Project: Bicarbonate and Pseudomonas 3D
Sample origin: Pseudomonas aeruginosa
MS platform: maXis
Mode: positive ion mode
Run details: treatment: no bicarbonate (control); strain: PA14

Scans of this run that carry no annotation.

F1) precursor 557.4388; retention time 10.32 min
m/z;RA
557.4385;1000
555.4338;161
519.3515;159
184.1073;149
288.2175;138
225.0697;136
345.2407;136
555.5482;136
89.0507;134
506.4944;134
260.1706;132
170.1103;130
405.2862;130
513.3936;130

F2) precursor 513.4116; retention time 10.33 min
m/z;RA
513.4117;1000
510.5587;258
254.2852;88
511.5634;77
258.2785;71
493.5465;55
510.6091;54
469.3510;39
93.0644;39
282.3181;37
465.3074;37
120.0863;36
124.0836;36
163.1392;35

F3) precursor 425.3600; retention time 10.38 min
m/z;RA
425.3588;1000
324.3210;120
205.1368;70
134.0686;68
123.0760;63
105.0682;59
159.0770;59
381.2849;59
406.3677;59
298.8268;56
385.3335;56
151.0721;55
387.3691;55
274.1865;53

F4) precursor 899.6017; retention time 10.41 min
m/z;RA
899.5999;1000
219.1709;155
681.4352;76
220.1787;62
301.1677;62
203.1371;59
309.1122;56
896.5472;53
219.2272;50
419.2952;49
305.1861;47
83.0456;43
221.1829;41
898.0120;41

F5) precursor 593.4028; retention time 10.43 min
m/z;RA
593.4019;1000
591.3849;330
213.0753;234
264.2694;191
337.2761;133
253.2753;132
313.2776;129
185.0768;126
533.3773;125
121.0641;118
479.2626;117
265.2721;110
421.2484;100
482.2786;96

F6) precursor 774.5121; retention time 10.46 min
m/z;RA
774.5088;1000
184.0760;399
714.4858;313
772.4927;296
255.2314;223
334.1654;213
195.0040;207
139.1216;157
479.3215;157
149.1313;152
137.0543;144
337.1489;138
771.5049;138
183.1729;136

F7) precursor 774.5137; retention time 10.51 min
m/z;RA
774.5153;1000
184.0726;291
194.9992;259
772.4909;224
351.1799;168
334.1637;133
237.1475;114
395.2057;111
279.1561;106
352.1719;105
760.5328;103
314.1939;100
277.0941;99
319.0680;99

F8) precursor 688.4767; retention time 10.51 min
m/z;RA
251.0904;1000
269.1009;727
688.4730;516
325.1614;406
631.4193;389
205.0850;281
628.4458;231
233.0788;198
686.4655;162
519.2928;153
189.0983;138
632.4153;131
223.0941;126
307.1483;125

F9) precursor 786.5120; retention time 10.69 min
m/z;RA
786.5115;1000
297.0970;347
618.5140;214
729.5394;214
353.1588;193
279.0898;181
728.5316;171
726.4845;139
260.1642;136
727.5140;123
617.5098;122
346.1637;116
727.4782;112
346.2386;99

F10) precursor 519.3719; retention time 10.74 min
m/z;RA
407.2254;1000
480.5099;914
517.3694;818
517.4265;505
270.3156;439
473.3965;424
171.1175;414
409.2748;409
471.4137;394
122.1056;374
237.1509;369
181.0458;354
126.0982;344
137.0591;344

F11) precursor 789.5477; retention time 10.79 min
m/z;RA
789.5416;1000
787.5210;531
786.5137;515
184.0728;223
726.4885;155
219.1303;145
297.0912;142
617.4005;128
786.5901;124
729.5293;121
279.0767;114
675.6152;112
727.5042;110
634.2674;93

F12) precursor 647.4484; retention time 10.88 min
m/z;RA
647.4513;1000
535.3209;220
264.2704;211
262.2516;122
423.2068;93
536.3323;91
225.0730;76
237.1965;75
125.0911;73
628.5997;73
242.1232;71
263.2572;71
279.1628;70
643.5378;70

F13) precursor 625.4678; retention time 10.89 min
m/z;RA
253.0712;1000
181.0476;581
209.0805;540
191.0664;340
623.3726;333
207.0606;247
163.0688;231
235.0595;220
181.0830;218
236.0713;177
161.0626;159
153.0234;156
109.0612;150
182.0563;150

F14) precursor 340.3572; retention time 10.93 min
m/z;RA
340.3553;1000
186.1792;149
188.0800;121
175.0643;119
295.2535;118
214.2292;115
88.0728;113
191.1484;105
116.1051;99
97.0588;98
244.1750;98
103.0875;96
151.0819;96
285.2601;96

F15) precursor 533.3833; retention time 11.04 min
m/z;RA
284.2953;1000
531.4299;959
282.2771;810
340.3497;605
531.3903;578
312.3466;544
293.2077;510
494.8549;483
264.2651;476
116.0494;469
143.1121;469
116.1051;463
166.0899;456
363.7995;449

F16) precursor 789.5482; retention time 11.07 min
m/z;RA
789.5452;1000
184.0725;365
297.0956;313
279.0851;239
353.2357;160
643.5035;160
173.1028;155
729.5664;155
615.4620;153
652.5307;148
542.1019;146
167.0652;143
484.2873;143
787.5369;141

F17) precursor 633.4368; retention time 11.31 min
m/z;RA
633.4361;1000
631.5076;251
264.2681;194
241.0735;187
252.2652;187
141.0773;171
521.3537;169
383.1802;164
521.3032;162
351.2591;160
186.0010;158
149.0638;153
171.1030;144
124.0842;142

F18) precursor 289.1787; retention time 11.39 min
m/z;RA
175.0612;1000
176.0695;347
186.0539;316
188.0718;278
158.0607;269
287.1870;255
187.0617;226
172.0682;208
201.0799;191
135.0816;186
215.1028;170
159.0719;163
189.0710;163
119.0884;158

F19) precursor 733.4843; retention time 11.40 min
m/z;RA
733.4841;1000
95.0811;276
184.0716;238
673.4956;156
279.0229;150
359.1283;146
617.5431;146
661.6906;135
227.1291;133
704.6315;133
427.1797;131
532.2369;131
190.0369;127
262.8547;127

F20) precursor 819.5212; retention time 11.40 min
m/z;RA
819.5120;1000
816.5334;420
817.5783;342
150.0695;244
805.3461;241
175.1405;225
759.4775;218
763.4456;218
447.3084;215
459.5450;208
278.1636;205
483.1668;199
451.4379;192
707.3885;189

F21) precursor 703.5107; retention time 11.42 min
m/z;RA
703.5115;1000
184.0727;545
591.3845;103
185.0765;89
563.4913;60
124.0838;50
498.5280;50
184.1135;44
214.1480;44
164.0801;41
131.0841;41
253.0708;41
107.9576;39
291.2365;38

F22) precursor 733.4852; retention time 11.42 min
m/z;RA
733.4855;1000
297.0927;213
591.5056;158
184.0702;156
673.4625;144
202.9987;120
140.0893;118
405.2989;112
205.0430;103
196.0356;98
260.1646;98
279.2758;98
336.1532;98
713.5994;98

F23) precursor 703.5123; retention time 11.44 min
m/z;RA
703.5125;1000
184.0717;491
591.3858;102
592.3924;53
185.0786;51
254.0786;42
701.5759;39
645.4813;37
647.4450;35
338.0987;29
643.4780;28
101.0653;27
181.0511;26
271.0918;26

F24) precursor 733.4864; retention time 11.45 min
m/z;RA
733.4867;1000
673.4633;153
279.0851;124
184.0731;118
730.5214;114
622.3634;109
265.2650;100
264.2665;97
353.1608;87
354.1739;85
533.5109;81
731.5455;78
233.0802;71
189.0849;69

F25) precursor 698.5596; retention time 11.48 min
m/z;RA
253.0717;1000
309.1306;415
209.0774;363
181.0512;339
235.0620;332
591.3939;304
479.2571;282
327.1434;248
181.0797;222
210.0808;186
163.0736;157
184.0724;157
643.5242;153
264.2788;148

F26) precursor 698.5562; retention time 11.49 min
m/z;RA
253.0717;1000
181.0507;459
327.1453;358
254.0745;346
209.0786;214
207.0664;204
235.0592;191
235.1289;185
309.1325;169
90.9747;150
153.0581;150
191.0665;150
208.0728;144
210.0833;142

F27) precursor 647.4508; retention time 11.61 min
m/z;RA
647.4504;1000
264.2686;562
645.4622;297
229.0681;276
109.0633;267
378.2311;219
644.6123;219
286.1433;217
630.6205;217
265.2737;215
282.2786;205
304.1569;198
170.0898;167
342.1934;160

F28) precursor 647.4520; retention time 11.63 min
m/z;RA
647.4498;1000
264.2684;431
282.2783;310
304.1465;271
265.2738;231
536.3301;211
644.5229;177
645.4588;173
318.1800;168
644.5876;158
535.3278;157
211.0562;149
252.2703;145
645.5002;122

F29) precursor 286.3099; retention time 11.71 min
m/z;RA
186.0541;1000
175.0601;718
146.0576;323
200.0695;313
188.0695;298
189.0704;221
202.0844;213
147.0657;203
187.0590;182
158.0605;150
146.9646;142
196.0891;142
121.0997;130
107.0584;125

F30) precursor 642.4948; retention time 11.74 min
m/z;RA
253.0711;1000
181.0476;638
213.0752;512
254.0711;301
207.0620;293
229.0649;246
225.0694;229
163.0731;219
209.0832;208
255.0789;181
214.0745;173
309.1344;170
193.0555;154
235.0605;151

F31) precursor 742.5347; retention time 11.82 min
m/z;RA
251.0893;1000
269.0999;492
252.1006;428
617.5153;313
164.0113;289
205.0812;286
603.5344;275
604.5385;259
223.0675;206
298.2775;201
251.1417;190
233.1818;187
280.1667;184
321.2948;182

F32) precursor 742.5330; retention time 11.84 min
m/z;RA
251.0903;1000
742.5229;730
269.1025;386
687.5053;223
308.1435;221
604.5361;209
195.0018;207
252.0961;202
205.0841;167
239.8616;158
607.3960;158
109.1008;153
145.9947;153
288.1856;153

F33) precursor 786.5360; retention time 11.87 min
m/z;RA
124.0857;1000
184.0727;277
125.0897;254
617.5128;244
122.0925;242
495.2676;242
455.1653;206
269.0960;162
618.4987;156
417.3370;141
664.4479;139
174.9359;137
551.3349;137
107.9639;132

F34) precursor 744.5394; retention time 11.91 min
m/z;RA
269.1035;1000
744.5428;992
251.0928;489
687.4880;307
205.0845;261
233.0777;239
742.5127;234
308.1498;159
244.1303;153
685.4313;148
575.3545;140
223.0939;135
382.2182;131
604.5245;128

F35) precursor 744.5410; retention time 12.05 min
m/z;RA
251.0917;1000
744.5405;840
685.4288;257
184.0796;253
308.1480;210
269.1037;198
685.5184;158
742.5206;158
262.1469;149
161.0944;141
148.0362;139
48.0436;137
442.2705;137
630.1553;137

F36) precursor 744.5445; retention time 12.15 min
m/z;RA
744.5385;1000
251.0924;709
601.5085;246
233.0805;216
564.5543;204
269.0993;196
742.5394;165
184.0740;157
186.2208;149
282.2845;149
507.2713;143
742.5035;143
135.1208;139
264.2689;139

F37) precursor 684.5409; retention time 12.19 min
m/z;RA
225.0735;1000
207.0663;496
355.2101;427
179.0662;314
226.0796;312
608.3894;297
618.5140;273
607.3785;261
552.3273;252
664.4490;240
545.2539;223
90.9763;217
220.1319;202
496.2678;202

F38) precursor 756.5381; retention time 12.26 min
m/z;RA
756.5393;1000
184.0667;259
320.1502;230
639.4845;203
696.5277;197
697.5212;188
309.0741;137
183.0839;135
663.4255;135
263.0386;132
417.2386;128
461.3495;126
321.1497;124
404.1948;124

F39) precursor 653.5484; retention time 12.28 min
m/z;RA
225.0754;1000
264.1202;275
207.0602;188
190.1207;181
337.2020;178
243.0851;171
651.5322;153
265.1305;137
107.0485;130
262.0965;125
282.1297;125
161.0582;122
192.1408;122
197.0784;119

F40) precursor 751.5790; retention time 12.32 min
m/z;RA
320.1479;1000
302.1370;192
321.1513;172
749.5377;150
292.1572;110
284.1243;107
696.5150;96
450.2888;87
322.1398;82
748.5093;82
274.1384;79
749.4698;67
338.1616;65
358.2404;61

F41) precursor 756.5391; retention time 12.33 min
m/z;RA
756.5399;1000
320.1457;190
584.3921;100
696.5206;81
644.4153;73
258.1513;65
338.1610;50
124.0861;50
289.1144;40
339.1647;40
349.2532;39
166.1082;37
321.1523;37
333.0265;36

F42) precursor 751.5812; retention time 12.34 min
m/z;RA
320.1504;1000
321.1563;250
274.1424;177
338.1593;163
749.5273;149
256.1349;136
748.5516;130
450.2768;117
246.2579;99
748.6576;95
339.1916;86
613.5253;85
748.5112;80
183.0654;78

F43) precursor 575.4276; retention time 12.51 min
m/z;RA
575.4218;1000
463.2993;708
573.4915;229
464.3124;198
572.4573;193
352.1916;190
125.0644;178
318.2520;176
125.0889;171
501.4793;161
544.1302;161
306.2953;159
573.4086;156
163.1063;154

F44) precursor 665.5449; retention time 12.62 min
m/z;RA
276.1234;1000
204.1367;479
663.4454;307
202.1190;243
264.2656;225
187.1545;178
232.1298;176
295.1789;156
250.1427;154
662.4640;154
121.0626;151
558.3806;149
143.8171;147
91.0561;145

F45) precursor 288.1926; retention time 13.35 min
m/z;RA
124.0834;1000
148.0854;387
189.1164;267
83.0574;262
190.0965;247
107.0560;233
165.1129;221
149.0657;134
146.0593;132
231.1201;130
147.0557;123
77.0320;115
200.0921;115
288.1942;115
